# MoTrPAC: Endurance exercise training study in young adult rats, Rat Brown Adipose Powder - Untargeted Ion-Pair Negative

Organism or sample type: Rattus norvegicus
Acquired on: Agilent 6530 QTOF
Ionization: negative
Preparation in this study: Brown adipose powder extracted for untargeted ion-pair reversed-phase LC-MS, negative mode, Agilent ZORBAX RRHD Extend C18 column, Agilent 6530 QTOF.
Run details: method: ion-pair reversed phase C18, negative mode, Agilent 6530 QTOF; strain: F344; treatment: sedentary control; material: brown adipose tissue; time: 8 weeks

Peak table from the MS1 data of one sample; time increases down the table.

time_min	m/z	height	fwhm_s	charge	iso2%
5.68	330.999	4.2e3	9	-	-
5.68	402.946	4.0e3	6	-	-
5.68	499.951	3.4e3	6	-	-
5.68	202.929	3.4e3	9	-	-
5.68	575.937	3.0e3	7	-	-
5.68	521.961	3.0e3	14	-	-
5.68	370.953	2.9e3	9	-	-
5.68	444.992	2.8e3	6	-	-
5.68	424.926	2.7e3	7	-	-
5.68	321.963	2.6e3	6	-	-
5.68	324.094	2.5e3	6	-	-
5.68	131.945	2.5e3	20	-	-
5.68	345.962	2.3e3	11	-	-
5.68	385.957	2.3e3	10	-	-
5.70	112.988	9.8e3	7	-	-
5.70	380.030	9.7e3	6	-	-
5.70	363.973	8.8e3	10	1	-
5.70	417.948	8.6e3	6	1	-
5.70	449.974	7.4e3	6	-	-
5.70	595.941	6.7e3	6	-	-
5.70	115.921	5.6e3	12	-	-
5.70	145.014	5.2e3	6	-	-
5.70	57.036	5.1e3	6	-	-
5.70	399.940	5.0e3	9	-	-
5.70	369.007	4.3e3	6	-	-
5.70	366.015	3.9e3	6	-	-
5.70	593.950	3.9e3	6	-	-
5.70	181.012	3.5e3	7	-	-
5.70	270.977	3.4e3	8	-	-
5.70	451.010	3.2e3	9	-	-
5.70	384.975	3.1e3	9	-	-
5.70	578.029	2.6e3	5	-	-
5.70	526.997	2.5e3	6	-	-
5.70	263.937	2.4e3	9	-	-
5.70	516.008	2.3e3	5	-	-
5.70	273.942	2.2e3	5	-	-
5.70	85.030	2.2e3	4	-	-
5.70	462.032	2.2e3	6	-	-
5.70	610.959	2.1e3	5	-	-
5.72	475.009	6.7e3	7	-	-
5.72	589.106	6.6e3	5	-	-
5.72	349.013	5.7e3	6	1	-
5.72	593.031	5.5e3	6	-	-
5.72	689.018	5.3e3	5	1	-
5.72	575.020	4.8e3	6	-	-
5.72	397.033	4.3e3	7	-	-
5.72	525.044	4.3e3	6	1	-
5.72	308.989	4.0e3	6	-	-
5.72	175.025	4.0e3	6	-	-
5.72	111.009	3.9e3	6	-	-
5.72	312.095	3.8e3	6	-	-
5.72	669.016	3.8e3	6	-	-
5.72	557.011	3.7e3	5	-	-
5.72	317.969	3.6e3	9	-	-
5.72	413.002	3.0e3	9	-	-
5.72	509.032	2.9e3	5	-	-
5.72	597.033	2.8e3	7	-	-
5.72	466.050	2.7e3	6	-	-
5.72	591.102	2.7e3	4	-	-
5.72	668.100	2.6e3	5	-	-
5.72	782.094	2.3e3	4	-	-
5.72	189.004	2.2e3	6	-	-
5.72	414.994	2.2e3	7	-	-
5.72	107.036	2.1e3	4	-	-
5.72	255.011	2.1e3	6	-	-
5.72	708.970	2.1e3	6	-	-
5.73	141.017	9.7e3	10	-	-
5.73	302.066	7.6e3	7	-	-
5.73	399.028	7.2e3	7	1	-
5.73	100.934	5.8e3	13	-	-
5.73	521.046	5.4e3	7	1	-
5.73	434.990	4.3e3	6	-	-
5.73	509.965	3.5e3	8	-	-
5.73	117.929	3.3e3	11	-	-
5.73	554.985	2.9e3	8	-	-
5.73	304.064	2.6e3	7	-	-
5.73	481.031	2.5e3	7	-	-
5.73	352.981	2.5e3	7	-	-
5.73	427.964	2.3e3	5	-	-
5.73	626.968	2.2e3	11	-	-
5.75	471.106	2.6e3	7	-	-
5.75	359.009	2.3e3	8	-	-
5.75	323.960	2.1e3	11	-	-
5.77	545.940	2.2e3	9	-	-
5.82	422.932	5.1e3	51	-	-
5.82	462.926	2.1e3	8	-	-
5.82	447.924	2.1e3	12	-	-
5.83	263.994	3.5e3	44	-	-
5.85	290.946	2.1e3	20	-	-
5.87	234.977	7.3e3	11	-	-
5.88	365.920	6.0e3	10	-	-
5.88	119.036	4.3e3	4	-	-
5.90	308.100	8.6e3	6	-	-
5.90	102.977	6.9e3	10	-	-
5.90	500.125	2.8e3	4	-	-
5.90	361.010	2.6e3	4	-	-
5.92	344.970	6.4e3	5	1	-
5.92	591.178	2.8e3	4	-	-
5.92	437.071	2.7e3	4	-	-
5.92	362.293	2.3e3	7	-	-
5.93	465.970	9.2e3	3	-	-
5.93	483.980	2.8e3	3	-	-
5.93	228.946	2.3e3	6	-	-
5.95	888.633	1.0e4	5	-	-
5.95	680.046	8.4e3	5	-	-
5.95	147.031	8.2e3	7	-	-
5.95	759.726	8.2e3	3	-	-
5.95	163.026	7.9e3	6	-	-
5.95	209.031	7.5e3	8	-	-
5.95	316.036	6.6e3	5	-	-
5.95	129.020	6.3e3	7	-	-
5.95	87.010	5.5e3	9	-	-
5.95	857.702	5.2e3	5	-	-
5.95	800.004	3.8e3	7	1	-
5.95	419.965	3.6e3	4	-	-
5.95	661.750	2.7e3	5	-	-
5.95	971.644	2.5e3	3	-	-
5.95	57.036	2.5e3	9	-	-
5.95	401.058	2.5e3	7	-	-
5.95	484.092	2.2e3	3	-	-
5.97	488.879	1.0e4	6	-	-
5.97	446.821	7.2e3	6	-	-
5.97	428.849	6.6e3	8	-	-
5.97	790.655	6.3e3	5	-	-
5.97	510.861	3.5e3	5	-	-
5.97	101.026	3.2e3	8	-	-
5.97	586.857	3.2e3	4	-	-
5.97	642.774	3.2e3	5	-	-
5.97	198.919	3.1e3	8	-	-
5.97	637.772	2.4e3	5	-	-
5.98	216.929	9.1e3	8	-	-
5.98	618.163	7.1e3	5	-	-
5.98	544.797	6.0e3	6	-	-
5.98	716.140	4.9e3	5	-	-
5.98	590.095	3.7e3	5	-	-
5.98	728.796	3.6e3	6	-	-
5.98	860.711	2.9e3	5	-	-
5.98	448.817	2.8e3	6	-	-
6.02	646.783	8.4e3	8	-	-
6.02	842.738	6.6e3	7	-	-
6.02	762.733	4.0e3	7	-	-
6.02	664.755	4.0e3	6	-	-
6.02	346.296	3.4e3	5	-	-
6.02	882.691	3.1e3	6	-	-
6.02	956.679	2.7e3	6	-	-
6.02	980.669	2.3e3	5	-	-
6.02	330.872	2.3e3	11	-	-
6.03	611.144	4.2e3	27	-	-
6.03	290.088	3.1e3	5	-	-
6.05	434.865	6.8e3	9	-	-
6.05	750.779	6.3e3	6	-	-
6.05	652.800	5.6e3	7	-	-
6.05	864.719	5.4e3	7	-	-
6.05	766.742	4.0e3	8	-	-
6.05	962.694	3.8e3	7	-	-
6.05	848.753	3.4e3	6	-	-
6.05	336.888	2.9e3	13	-	-
6.05	984.677	2.3e3	4	-	-
6.05	870.736	2.2e3	4	-	-
6.07	132.901	7.8e3	14	-	-
6.07	456.011	7.5e3	13	1	67
6.07	137.892	6.8e3	14	-	-
6.07	99.926	3.5e3	15	-	-
6.07	548.807	3.0e3	11	-	-
6.07	554.824	2.7e3	7	-	-
6.07	886.700	2.3e3	8	-	-
6.08	450.830	2.3e3	11	-	-
6.10	399.948	9.1e3	13	1	71
6.10	956.975	2.8e3	19	-	-
6.12	70.947	9.5e3	17	-	-
6.12	270.797	2.8e3	13	-	-
6.15	153.869	5.4e3	13	-	-
6.17	72.944	6.8e3	17	-	-
6.17	436.944	3.4e3	15	1	78
6.20	957.970	4.3e3	20	-	-
6.20	155.866	3.3e3	14	-	-
6.27	525.072	2.1e3	4	-	-
6.28	356.998	5.3e3	7	-	-
6.28	78.960	2.4e3	7	-	-
6.30	217.004	9.0e3	5	-	-
6.30	96.970	4.5e3	7	-	-
6.30	299.007	4.3e3	7	-	-
6.30	801.064	3.1e3	10	-	-
6.30	141.017	2.8e3	4	-	-
6.30	374.991	2.7e3	7	-	-
6.32	116.929	6.3e3	5	-	-
6.32	358.948	5.2e3	9	1	-
6.32	378.981	5.1e3	8	1	-
6.32	341.025	4.6e3	4	-	-
6.32	316.981	4.4e3	5	-	-
6.32	639.011	4.3e3	8	1	-
6.32	59.015	4.1e3	7	-	-
6.32	476.957	3.2e3	9	-	-
6.32	439.096	2.9e3	5	-	-
6.32	660.992	2.4e3	6	-	-
6.32	310.202	2.1e3	6	-	-
6.33	541.034	6.0e3	8	1	-
6.33	359.027	4.3e3	4	-	-
6.33	329.016	3.2e3	3	-	-
6.33	171.027	3.2e3	3	-	-
